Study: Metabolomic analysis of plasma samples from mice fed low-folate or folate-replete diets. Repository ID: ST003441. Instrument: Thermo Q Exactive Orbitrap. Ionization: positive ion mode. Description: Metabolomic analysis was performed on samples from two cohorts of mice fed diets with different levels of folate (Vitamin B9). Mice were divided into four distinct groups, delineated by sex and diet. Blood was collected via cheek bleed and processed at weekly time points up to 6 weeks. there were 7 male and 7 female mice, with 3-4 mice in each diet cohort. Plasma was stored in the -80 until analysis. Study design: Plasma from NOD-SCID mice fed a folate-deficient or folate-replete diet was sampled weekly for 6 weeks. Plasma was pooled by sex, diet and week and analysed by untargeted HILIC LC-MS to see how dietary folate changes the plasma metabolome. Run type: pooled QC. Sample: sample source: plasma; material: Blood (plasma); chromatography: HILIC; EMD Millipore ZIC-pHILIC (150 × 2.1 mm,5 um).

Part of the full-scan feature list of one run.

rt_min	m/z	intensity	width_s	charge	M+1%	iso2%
2.11	357.278	2.6e5	6	-	-	-
2.11	340.233	2.2e5	8	-	-	-
2.13	91.075	1.0e6	7	-	-	-
2.13	311.222	9.6e5	5	-	-	-
2.13	157.084	9.5e5	5	-	-	-
2.13	277.181	8.3e5	5	-	-	-
2.13	251.085	7.7e5	9	-	-	-
2.13	107.070	7.5e5	7	-	-	-
2.13	516.299	6.7e5	10	-	-	-
2.13	480.277	6.0e5	8	-	-	-
2.13	139.112	3.0e5	52	-	-	-
2.15	83.060	7.3e5	69	-	-	-
2.15	373.233	5.7e5	5	-	-	-
2.15	166.159	5.0e5	5	-	-	-
2.15	358.258	4.9e5	5	-	-	-
2.15	593.333	4.6e5	10	-	-	-
2.15	316.248	4.2e5	9	-	-	-
2.15	774.596	3.3e5	14	-	-	-
2.15	574.317	3.1e5	21	-	-	-
2.15	149.096	3.0e5	10	-	-	-
2.15	95.085	2.7e5	15	-	-	-
2.15	121.101	2.6e5	10	-	-	-
2.15	284.185	2.3e5	7	-	-	-
2.17	314.232	1.0e6	6	-	-	-
2.17	240.159	8.2e5	6	-	-	-
2.17	106.086	8.2e5	7	-	-	-
2.17	202.107	7.0e5	5	-	-	-
2.17	290.232	5.7e5	6	-	-	-
2.17	223.169	5.5e5	8	-	-	-
2.17	214.144	5.1e5	10	-	-	-
2.17	209.117	5.0e5	12	-	-	-
2.17	118.065	4.8e5	16	-	-	-
2.17	197.128	4.6e5	7	-	-	-
2.17	174.149	4.2e5	6	-	-	-
2.17	186.112	4.0e5	9	-	-	-
2.17	242.138	3.5e5	7	-	-	-
2.17	188.128	3.3e5	10	-	-	-
2.17	180.102	3.1e5	15	-	-	-
2.17	185.117	2.9e5	8	-	-	-
2.17	181.122	2.8e5	15	-	-	-
2.17	193.122	2.8e5	5	-	-	-
2.17	195.138	2.7e5	7	-	-	-
2.17	265.180	2.6e5	6	-	-	-
2.19	200.092	9.9e5	8	-	-	-
2.19	152.143	9.7e5	5	-	-	-
2.19	426.321	9.2e5	5	-	-	-
2.19	288.217	9.0e5	5	-	-	-
2.19	174.112	9.0e5	5	-	-	-
2.19	341.243	8.8e5	6	-	-	-
2.19	244.154	8.0e5	6	-	-	-
2.19	274.183	7.2e5	6	-	-	-
2.19	286.201	7.0e5	6	-	-	-
2.19	165.113	6.7e5	10	-	-	-
2.19	168.138	6.6e5	7	-	-	-
2.19	153.128	6.0e5	6	-	-	-
2.19	829.417	5.9e5	16	-	-	-
2.19	84.044	5.8e5	6	-	-	-
2.19	196.133	5.6e5	3	-	-	-
2.19	168.066	5.1e5	15	-	-	-
2.19	327.227	5.1e5	8	-	-	-
2.19	135.117	4.5e5	10	-	-	-
2.19	478.325	4.4e5	8	-	-	-
2.19	167.107	4.0e5	15	-	-	-
2.19	246.170	3.6e5	3	-	-	-
2.19	221.154	3.2e5	7	-	-	-
2.19	135.081	3.0e5	16	-	-	-
2.19	216.123	2.6e5	13	-	-	-
2.19	228.159	2.6e5	6	-	-	-
2.19	295.238	2.6e5	15	-	-	-
2.21	176.092	9.6e5	8	-	-	-
2.21	835.073	8.8e5	15	-	-	-
2.21	412.209	7.5e5	9	-	-	-
2.21	911.477	3.9e5	7	2	68	-
2.21	514.348	2.9e5	8	-	-	-
2.21	829.753	2.7e5	8	-	-	-
2.22	590.320	3.0e5	7	-	-	-
2.22	598.316	2.5e5	6	-	-	-
2.22	558.295	1.9e5	7	-	-	-
2.24	279.134	6.8e5	18	-	-	-
2.24	195.113	3.9e5	13	-	-	-
2.24	162.091	2.4e5	21	-	-	-
2.24	796.582	2.0e5	14	-	-	-
2.26	835.409	9.1e5	14	3	90	-
2.26	208.097	7.3e5	23	-	-	-
2.26	166.086	7.0e5	23	-	-	-
2.26	142.123	5.9e5	19	-	-	-
2.26	160.133	5.2e5	12	-	-	-
2.26	194.085	4.1e5	16	-	-	-
2.26	209.073	3.2e5	15	-	-	-
2.26	184.060	3.0e5	9	-	-	-
2.26	231.124	2.9e5	14	-	-	-
2.26	125.096	2.6e5	13	-	-	-
2.28	120.081	1.0e6	26	-	-	-
2.28	205.041	6.9e5	15	-	-	-
2.28	202.144	5.4e5	40	-	-	-
2.28	84.508	4.5e5	27	-	-	-
2.28	212.106	3.4e5	52	-	-	-
2.28	226.099	2.0e5	7	-	-	-
2.28	828.549	1.8e5	12	-	-	-
2.28	744.587	1.6e5	15	-	-	-
2.28	229.155	1.3e5	8	-	-	-
2.28	97.065	1.2e5	12	-	-	-
2.28	89.842	1.0e5	16	-	-	-
2.30	176.128	6.3e5	14	-	-	-
2.30	212.149	6.1e5	15	-	-	-
2.30	151.031	4.6e5	13	-	-	-
2.30	212.084	3.8e5	35	-	-	-
2.30	166.123	1.9e5	45	-	-	-
2.30	153.028	1.9e5	11	-	-	-
2.32	223.052	5.9e5	19	-	-	-
2.32	369.351	5.1e5	140	-	-	-
2.32	281.222	4.4e5	16	-	-	-
2.32	242.094	2.9e5	13	-	-	-
2.32	457.173	1.6e5	11	-	-	-
2.32	836.545	1.3e5	6	-	-	-
2.34	138.128	4.9e5	38	-	-	-
2.34	207.039	2.1e5	14	-	-	-
2.34	142.078	1.8e5	9	-	-	-
2.36	260.185	1.1e6	33	-	-	-
2.36	177.047	9.4e5	14	-	-	-
2.36	251.150	4.0e5	19	-	-	-
2.36	179.044	2.7e5	14	-	-	-
2.36	138.994	1.8e5	15	-	-	-
2.36	240.066	1.5e5	6	-	-	-
2.38	134.027	3.7e5	28	-	-	-
2.38	297.144	1.6e5	41	-	-	-
2.38	271.166	1.2e5	8	-	-	-
2.40	187.144	4.5e5	16	-	-	-
2.40	332.331	2.8e5	41	-	-	-
2.40	222.109	1.6e5	16	-	-	-
2.40	204.123	1.5e5	24	-	-	-
2.40	212.081	1.4e5	9	-	-	-
2.40	175.090	1.3e5	56	-	-	-
2.42	252.078	4.1e5	32	-	-	-
2.42	124.043	2.1e5	13	-	-	-
2.42	254.075	1.7e5	26	-	-	-
2.42	84.620	1.7e5	8	-	-	-
2.42	746.567	1.5e5	20	-	-	-
2.42	147.984	1.4e5	12	-	-	-
2.42	246.134	1.0e5	12	-	-	-
2.44	90.066	2.4e5	12	-	-	-
2.44	434.334	1.1e5	11	-	-	-
2.46	128.107	4.7e5	31	-	-	-
2.46	271.238	2.4e5	22	-	-	-
2.46	173.081	2.0e5	20	-	-	-
2.46	233.149	1.7e5	13	-	-	-
2.46	198.053	1.5e5	8	-	-	-
2.46	133.101	1.1e5	21	-	-	-
2.48	176.038	5.0e5	28	-	-	-
2.48	146.118	3.0e5	16	-	-	-
2.48	222.053	1.7e5	8	-	-	-
2.48	87.063	1.3e5	17	-	-	-
2.48	229.199	1.3e5	27	-	-	-
2.50	181.026	9.8e5	12	-	-	-
2.50	267.206	2.2e5	22	-	-	-
2.50	447.347	1.3e5	13	-	-	-
2.50	144.066	1.2e5	8	-	-	-
2.50	86.096	1.2e5	33	-	-	-
2.50	208.108	1.1e5	11	-	-	-
2.52	84.620	1.3e5	8	-	-	-
2.54	169.097	9.9e5	14	-	-	-
2.54	76.039	5.5e5	31	-	-	-
2.54	171.102	1.2e5	9	-	-	-
2.54	99.055	1.1e5	21	-	-	-
2.54	129.091	1.1e5	13	-	-	-
2.54	165.102	1.1e5	12	-	-	-
2.54	905.592	1.0e5	18	-	-	-
2.56	91.054	4.4e5	32	-	-	-
2.56	258.170	1.5e5	50	-	-	-
2.56	199.169	1.1e5	6	-	-	-
2.56	208.191	9.8e4	15	-	-	-
2.58	144.102	1.7e5	24	-	-	-
2.58	602.348	1.1e5	17	-	-	-
2.58	184.097	1.1e5	8	-	-	-
2.58	585.270	1.1e5	19	-	-	-
2.58	173.117	1.1e5	12	-	-	-
2.60	400.243	3.6e5	203	-	-	-
2.60	116.016	1.9e5	13	-	-	-
2.60	107.070	1.4e5	22	-	-	-
2.60	255.097	1.1e5	11	-	-	-
2.60	277.199	1.1e5	13	-	-	-
2.60	768.586	1.1e5	11	-	-	-
2.62	255.065	4.5e5	14	-	-	-
2.62	244.191	3.5e5	11	-	-	-
2.62	154.123	2.9e5	41	-	-	-
2.62	212.109	1.3e5	13	-	-	-
2.62	123.080	1.3e5	46	-	-	-
2.62	237.148	1.2e5	18	-	-	-
2.62	181.122	9.9e4	38	-	-	-
2.62	135.096	9.7e4	11	-	-	-
2.64	224.041	1.3e5	24	-	-	-
2.64	132.065	1.2e5	8	-	-	-
2.64	227.183	1.1e5	11	-	-	-
2.64	171.076	1.0e5	8	-	-	-
2.64	249.185	9.7e4	17	-	-	-
2.66	237.106	1.2e5	8	-	-	-
2.66	126.091	1.1e5	13	-	-	-
2.68	251.037	3.5e5	12	-	-	-
2.68	211.169	9.9e4	137	-	-	-
2.70	152.071	1.8e5	34	-	-	-
